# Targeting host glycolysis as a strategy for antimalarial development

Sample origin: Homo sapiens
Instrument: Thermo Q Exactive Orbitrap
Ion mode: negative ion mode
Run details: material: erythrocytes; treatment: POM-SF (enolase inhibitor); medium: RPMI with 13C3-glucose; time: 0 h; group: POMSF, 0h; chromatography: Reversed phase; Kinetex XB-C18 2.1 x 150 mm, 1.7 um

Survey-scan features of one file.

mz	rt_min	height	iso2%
211.929	1.30	3.0e4	-
243.075	1.31	5.4e4	-
242.950	1.31	3.4e4	-
180.930	1.33	4.3e4	-
460.925	1.33	3.1e4	-
230.046	1.34	3.6e4	-
203.082	1.34	3.5e4	-
120.019	1.34	2.6e4	-
156.984	1.36	9.2e4	-
128.995	1.36	5.7e4	-
142.995	1.36	4.9e4	-
146.972	1.36	3.8e4	-
556.886	1.36	3.1e4	-
252.103	1.36	2.6e4	-
283.029	1.37	4.1e5	13
99.005	1.37	2.7e5	-
396.980	1.37	2.2e5	29
392.938	1.37	2.0e5	-
381.006	1.37	1.9e5	17
294.960	1.37	1.9e5	-
478.983	1.37	1.5e5	24
376.964	1.37	1.5e5	-
310.934	1.37	1.3e5	-
176.962	1.37	1.3e5	-
494.957	1.37	1.2e5	40
196.983	1.37	1.1e5	-
278.986	1.37	1.1e5	-
269.013	1.37	1.1e5	-
408.911	1.37	1.0e5	-
236.065	1.37	9.5e4	-
490.914	1.37	9.5e4	-
378.922	1.37	9.2e4	-
463.009	1.37	7.9e4	-
474.940	1.37	7.8e4	-
280.945	1.37	7.0e4	-
181.008	1.37	6.5e4	-
464.967	1.37	6.3e4	-
365.032	1.37	5.9e4	-
296.919	1.37	5.3e4	-
366.990	1.37	5.3e4	-
252.039	1.37	5.3e4	-
476.899	1.37	5.3e4	-
212.957	1.37	5.2e4	-
576.960	1.37	5.2e4	-
376.906	1.37	5.1e4	-
162.946	1.37	5.0e4	-
362.948	1.37	4.9e4	-
142.065	1.37	4.8e4	-
560.986	1.37	4.0e4	-
262.955	1.37	4.0e4	-
506.889	1.37	3.8e4	-
480.941	1.37	3.8e4	-
84.989	1.37	3.7e4	-
394.896	1.37	3.7e4	-
360.990	1.37	3.6e4	-
572.861	1.37	3.5e4	-
474.883	1.37	3.4e4	-
333.951	1.37	3.4e4	-
259.049	1.37	3.0e4	-
129.018	1.37	2.8e4	-
458.967	1.37	2.8e4	-
119.024	1.37	2.6e4	-
264.913	1.37	2.5e4	-
137.995	1.37	2.3e4	-
78.984	1.38	1.6e6	-
154.061	1.38	1.0e6	-
299.002	1.38	4.3e5	21
158.969	1.38	1.6e5	-
85.039	1.38	9.5e4	-
278.929	1.38	7.0e4	-
294.903	1.38	5.6e4	-
382.964	1.38	5.5e4	-
176.043	1.38	2.8e4	-
360.932	1.38	2.7e4	-
116.927	1.39	1.1e6	-
114.979	1.39	2.6e5	-
100.963	1.39	5.1e4	-
354.969	1.39	4.7e4	-
454.238	1.39	4.3e4	-
271.001	1.39	3.6e4	-
192.017	1.39	3.6e4	-
144.953	1.39	3.3e4	-
332.953	1.39	3.3e4	-
436.972	1.39	2.5e4	-
286.985	1.39	2.5e4	-
60.016	1.41	2.8e6	-
115.919	1.41	7.9e5	-
130.943	1.41	2.2e5	-
161.099	1.41	1.7e5	-
284.987	1.41	1.1e5	-
157.035	1.41	5.6e4	-
186.055	1.41	3.0e4	-
131.943	1.41	2.9e4	-
173.030	1.41	2.6e4	-
60.016	1.42	2.7e6	-
176.980	1.42	2.4e5	49
132.922	1.42	8.0e4	-
256.992	1.42	5.8e4	-
276.937	1.42	5.7e4	-
134.969	1.42	4.7e4	-
100.932	1.42	4.6e4	-
162.964	1.42	4.1e4	-
236.052	1.42	3.7e4	-
303.112	1.42	3.5e4	-
113.925	1.42	3.2e4	-
347.040	1.42	2.5e4	-
260.963	1.42	2.4e4	-
281.091	1.42	2.1e4	-
90.934	1.42	2.1e4	-
136.966	1.42	2.0e4	-
262.921	1.42	2.0e4	-
164.961	1.42	2.0e4	-
130.081	1.42	1.9e4	-
146.996	1.42	1.8e4	-
370.076	1.42	1.8e4	-
242.976	1.42	1.6e4	-
201.025	1.43	8.2e6	14
187.009	1.43	1.4e6	-
159.014	1.43	8.0e5	13
343.037	1.43	2.0e5	26
172.993	1.43	1.7e5	-
188.009	1.43	1.5e5	-
144.998	1.43	1.3e5	-
178.959	1.43	1.2e5	-
160.934	1.43	1.2e5	-
160.015	1.43	9.2e4	-
238.981	1.43	7.2e4	-
329.022	1.43	7.1e4	30
241.018	1.43	5.5e4	-
287.011	1.43	3.6e4	-
258.083	1.43	3.6e4	-
441.014	1.43	2.9e4	-
160.060	1.43	2.7e4	-
320.972	1.43	2.2e4	-
254.997	1.43	2.0e4	-
399.004	1.43	1.9e4	-
180.957	1.43	1.6e4	-
111.007	1.43	1.3e4	-
94.979	1.44	8.6e5	-
189.007	1.44	1.9e5	-
236.992	1.44	1.5e5	-
301.027	1.44	1.2e5	38
222.976	1.44	3.6e4	-
359.015	1.44	2.9e4	-
376.987	1.44	2.7e4	-
237.992	1.44	2.4e4	-
289.008	1.44	2.1e4	-
184.009	1.44	2.0e4	-
230.088	1.44	1.6e4	-
161.935	1.44	1.5e4	-
224.965	1.44	1.5e4	-
117.003	1.45	1.1e5	-
377.985	1.45	2.1e4	-
240.979	1.45	1.1e4	-
159.938	1.47	5.6e4	-
335.975	1.47	3.2e4	-
346.056	1.47	2.2e4	-
150.888	1.47	2.1e4	-
258.940	1.47	1.6e4	-
145.999	1.47	1.5e4	-
194.981	1.47	1.5e4	-
164.943	1.47	1.4e4	-
176.949	1.47	1.3e4	-
198.918	1.47	1.2e4	-
118.021	1.47	1.1e4	-
158.938	1.48	2.9e5	-
259.016	1.48	2.1e4	-
254.810	1.48	1.4e4	-
214.859	1.49	2.1e4	-
156.943	1.49	1.5e4	-
207.967	1.49	1.1e4	-
216.853	1.50	1.8e5	-
99.924	1.50	6.8e4	-
217.853	1.50	4.5e4	-
118.977	1.50	2.3e4	-
60.987	1.50	2.0e4	-
254.948	1.50	1.9e4	-
318.974	1.50	1.8e4	-
116.923	1.50	1.5e4	-
61.988	1.50	1.4e4	-
214.918	1.50	1.3e4	-
363.009	1.50	1.1e4	-
208.979	1.50	1.1e4	-
94.979	1.51	4.6e6	4
78.984	1.51	4.4e6	5
63.961	1.51	1.6e6	-
178.910	1.51	4.6e5	-
96.959	1.51	2.5e5	-
220.997	1.51	2.4e5	20
117.995	1.51	1.5e5	-
79.956	1.51	1.4e5	-
80.964	1.51	8.4e4	-
65.957	1.51	8.0e4	-
240.969	1.51	7.7e4	-
206.981	1.51	7.6e4	-
93.971	1.51	7.1e4	-
194.905	1.51	6.6e4	-
95.951	1.51	6.0e4	-
109.990	1.51	5.7e4	-
179.910	1.51	5.7e4	-
